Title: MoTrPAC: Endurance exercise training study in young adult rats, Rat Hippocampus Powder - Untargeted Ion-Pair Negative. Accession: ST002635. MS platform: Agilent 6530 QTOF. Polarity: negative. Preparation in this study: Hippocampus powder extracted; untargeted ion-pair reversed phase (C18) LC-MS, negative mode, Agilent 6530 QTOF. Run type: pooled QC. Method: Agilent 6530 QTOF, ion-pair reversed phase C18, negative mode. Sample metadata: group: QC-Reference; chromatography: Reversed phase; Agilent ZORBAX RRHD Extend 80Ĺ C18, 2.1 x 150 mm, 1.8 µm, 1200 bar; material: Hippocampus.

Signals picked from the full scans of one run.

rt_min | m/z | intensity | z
15.65 | 748.437 | 6.7e3 | 1
15.65 | 528.217 | 6.2e3 | 1
15.65 | 461.145 | 5.5e3 | 1
15.65 | 525.242 | 4.6e3 | 1
15.65 | 568.362 | 4.1e3 | -
15.65 | 788.583 | 4.1e3 | 1
15.65 | 751.410 | 3.6e3 | 1
15.65 | 609.527 | 3.4e3 | 1
15.65 | 745.462 | 3.4e3 | 1
15.65 | 800.581 | 3.1e3 | 1
15.67 | 666.433 | 1.6e4 | 1
15.67 | 446.214 | 1.3e4 | 1
15.67 | 443.239 | 9.6e3 | 1
15.67 | 965.680 | 3.9e3 | 1
15.67 | 547.278 | 3.2e3 | 1
15.68 | 531.192 | 3.7e3 | 1
15.70 | 1081.719 | 7.3e3 | -
15.70 | 401.899 | 3.3e3 | -
15.73 | 329.249 | 2.1e4 | 1
15.73 | 631.471 | 8.1e3 | 1
15.73 | 414.226 | 5.5e3 | 1
15.73 | 411.252 | 3.8e3 | -
15.77 | 802.596 | 4.3e3 | 1
15.77 | 543.342 | 3.4e3 | 1
15.85 | 826.787 | 6.2e3 | -
15.85 | 59.015 | 4.4e3 | -
15.87 | 656.832 | 4.7e3 | -
15.87 | 571.854 | 3.7e3 | -
15.88 | 911.764 | 6.4e3 | 1
15.88 | 569.358 | 3.0e3 | 1
15.90 | 996.742 | 7.2e3 | 1
15.90 | 1166.697 | 7.1e3 | -
15.90 | 741.809 | 6.4e3 | -
15.90 | 390.227 | 2.7e3 | -
15.92 | 305.249 | 5.1e3 | 1
15.92 | 387.252 | 2.7e3 | -
15.93 | 650.265 | 6.0e3 | 1
15.93 | 820.220 | 3.8e3 | 1
15.93 | 990.175 | 3.4e3 | 1
15.93 | 905.198 | 2.9e3 | 1
15.95 | 480.310 | 3.5e4 | 1
15.95 | 565.288 | 1.0e4 | 1
15.95 | 735.242 | 4.7e3 | 1
15.95 | 562.313 | 4.2e3 | -
15.97 | 1088.649 | 2.8e3 | 1
15.97 | 415.308 | 2.8e3 | 1
15.98 | 1003.673 | 4.9e3 | 1
16.00 | 585.353 | 2.3e5 | 1
16.00 | 582.378 | 1.7e5 | 1
16.00 | 670.330 | 3.4e4 | 1
16.00 | 1108.716 | 2.5e4 | 1
16.00 | 755.308 | 1.8e4 | 1
16.00 | 925.262 | 1.7e4 | 1
16.00 | 667.356 | 1.6e4 | 1
16.00 | 664.381 | 1.4e4 | 1
16.00 | 1193.693 | 1.3e4 | 1
16.00 | 1011.244 | 4.7e3 | 1
16.00 | 1105.742 | 4.5e3 | 1
16.00 | 1096.221 | 3.7e3 | -
16.00 | 749.359 | 3.4e3 | 1
16.00 | 508.341 | 3.4e3 | -
16.02 | 840.285 | 2.5e4 | 1
16.02 | 611.527 | 2.7e3 | -
16.03 | 778.597 | 7.5e4 | 1
16.03 | 863.575 | 9.8e3 | 1
16.03 | 752.333 | 4.7e3 | 1
16.03 | 504.217 | 4.5e3 | -
16.03 | 837.310 | 2.9e3 | 1
16.05 | 255.234 | 3.2e5 | 1
16.05 | 511.474 | 7.4e4 | 1
16.05 | 533.456 | 5.0e4 | 1
16.05 | 340.211 | 2.7e4 | 1
16.05 | 337.236 | 2.4e4 | 1
16.05 | 860.600 | 1.2e4 | 1
16.05 | 615.458 | 1.2e4 | 1
16.05 | 422.214 | 1.0e4 | 1
16.05 | 419.240 | 9.8e3 | 1
16.05 | 1056.820 | 3.5e3 | 1
16.05 | 948.552 | 3.4e3 | 1
16.05 | 945.578 | 3.4e3 | 1
16.07 | 1010.240 | 1.4e4 | -
16.07 | 1095.217 | 1.0e4 | -
16.07 | 618.433 | 6.7e3 | 1
16.07 | 811.678 | 4.5e3 | 1
16.07 | 425.189 | 3.9e3 | 1
16.07 | 501.243 | 3.0e3 | 1
16.08 | 1180.195 | 8.0e3 | 1
16.08 | 586.220 | 2.9e3 | -
16.15 | 537.489 | 1.4e4 | 1
16.15 | 559.471 | 1.4e4 | 1
16.15 | 889.589 | 5.3e3 | 1
16.15 | 641.473 | 3.4e3 | 1
16.17 | 804.612 | 3.0e4 | 1
16.17 | 331.265 | 2.1e4 | 1
16.17 | 451.204 | 6.8e3 | 1
16.17 | 886.614 | 5.0e3 | 1
16.17 | 413.268 | 3.6e3 | 1
16.17 | 854.628 | 2.7e3 | 1
16.18 | 281.249 | 4.7e5 | 1
16.18 | 563.505 | 1.1e5 | 1
16.18 | 585.487 | 9.7e4 | 1
16.18 | 363.252 | 4.2e4 | 1
16.18 | 667.490 | 2.0e4 | 1
16.18 | 670.464 | 1.3e4 | 1
16.18 | 635.502 | 1.3e4 | 1
16.18 | 889.724 | 1.0e4 | 1
16.18 | 527.258 | 4.5e3 | 1
16.18 | 749.494 | 4.0e3 | 1
16.18 | 971.727 | 3.4e3 | 1
16.18 | 717.505 | 2.9e3 | 1
16.20 | 366.227 | 5.1e4 | 1
16.20 | 448.230 | 1.3e4 | 1
16.20 | 445.255 | 1.0e4 | 1
16.20 | 752.468 | 6.0e3 | 1
16.20 | 463.160 | 4.9e3 | -
16.20 | 416.243 | 3.6e3 | 1
16.22 | 530.232 | 5.2e3 | 1
16.22 | 533.208 | 4.3e3 | -
16.22 | 611.544 | 3.1e3 | 1
16.27 | 549.293 | 4.7e3 | 1
16.28 | 464.315 | 1.6e4 | 1
16.28 | 634.270 | 3.2e3 | 1
16.28 | 719.249 | 3.2e3 | 1
16.30 | 656.832 | 4.4e3 | -
16.32 | 269.249 | 2.8e3 | -
16.36 | 1081.719 | 7.5e3 | -
16.40 | 1166.697 | 7.4e3 | 1
16.40 | 445.369 | 4.9e3 | 1
16.41 | 307.265 | 1.4e4 | 1
16.41 | 389.268 | 4.2e3 | 1
16.43 | 470.262 | 5.6e3 | -
16.43 | 392.243 | 4.3e3 | 1
16.43 | 471.266 | 3.6e3 | -
16.43 | 571.854 | 3.2e3 | -
16.45 | 741.809 | 5.6e3 | 1
16.46 | 599.369 | 3.7e3 | 1
16.48 | 996.742 | 7.9e3 | 1
16.50 | 911.764 | 6.9e3 | -
16.50 | 269.249 | 3.8e3 | -
16.53 | 826.787 | 6.9e3 | -
16.55 | 978.595 | 2.3e4 | 1
16.55 | 915.600 | 1.4e4 | 1
16.65 | 822.604 | 3.5e3 | -
16.71 | 762.540 | 5.1e3 | -
16.71 | 417.323 | 5.0e3 | 1
16.75 | 633.362 | 4.0e3 | 1
16.76 | 614.355 | 3.4e4 | 1
16.76 | 551.359 | 3.0e4 | 1
16.76 | 636.337 | 1.1e4 | 1
16.76 | 721.314 | 5.6e3 | 1
16.76 | 806.292 | 4.8e3 | 1
16.76 | 976.246 | 3.5e3 | 1
16.76 | 1061.224 | 2.6e3 | 1
16.78 | 891.269 | 3.4e3 | 1
16.85 | 640.371 | 7.4e3 | 1
16.85 | 577.375 | 6.7e3 | 1
16.86 | 822.594 | 5.0e3 | -
16.91 | 763.568 | 3.0e3 | -
17.00 | 529.274 | 4.4e3 | 1
17.00 | 895.772 | 3.3e3 | 1
17.00 | 985.832 | 3.0e3 | 1
17.03 | 283.265 | 1.6e5 | 1
17.03 | 589.518 | 4.4e4 | 1
17.03 | 365.268 | 3.5e4 | 1
17.03 | 567.536 | 3.4e4 | 1
17.03 | 368.242 | 3.2e4 | 1
17.03 | 951.897 | 2.5e4 | 1
17.03 | 450.245 | 1.2e4 | 1
17.03 | 447.271 | 1.0e4 | 1
17.03 | 671.521 | 9.2e3 | 1
17.03 | 674.496 | 6.3e3 | 1
17.03 | 649.528 | 3.2e3 | 1
17.03 | 1029.875 | 3.2e3 | 1
17.03 | 425.276 | 3.0e3 | -
17.05 | 453.220 | 5.1e3 | 1
17.05 | 532.248 | 4.4e3 | -
17.05 | 1011.857 | 3.7e3 | 1
17.05 | 535.223 | 3.2e3 | 1
17.05 | 613.560 | 3.1e3 | 1
17.10 | 615.535 | 1.1e4 | 1
17.10 | 697.537 | 2.8e3 | 1
17.11 | 309.281 | 4.2e4 | 1
17.11 | 593.552 | 5.1e3 | 1
17.13 | 394.258 | 1.4e4 | 1
17.13 | 391.284 | 1.2e4 | 1
17.13 | 977.913 | 9.8e3 | 1
17.13 | 641.551 | 5.3e3 | 1
17.13 | 473.286 | 3.7e3 | 1
17.13 | 476.262 | 3.6e3 | 1
17.18 | 729.635 | 5.8e3 | -
17.20 | 463.290 | 5.3e3 | 1
17.20 | 794.543 | 4.5e3 | -
17.23 | 409.312 | 3.7e3 | -
17.23 | 621.401 | 3.1e3 | 1
17.23 | 684.398 | 2.9e3 | 1
17.26 | 982.993 | 2.4e5 | 1
17.26 | 980.018 | 1.1e5 | 1
17.43 | 794.541 | 4.9e3 | -
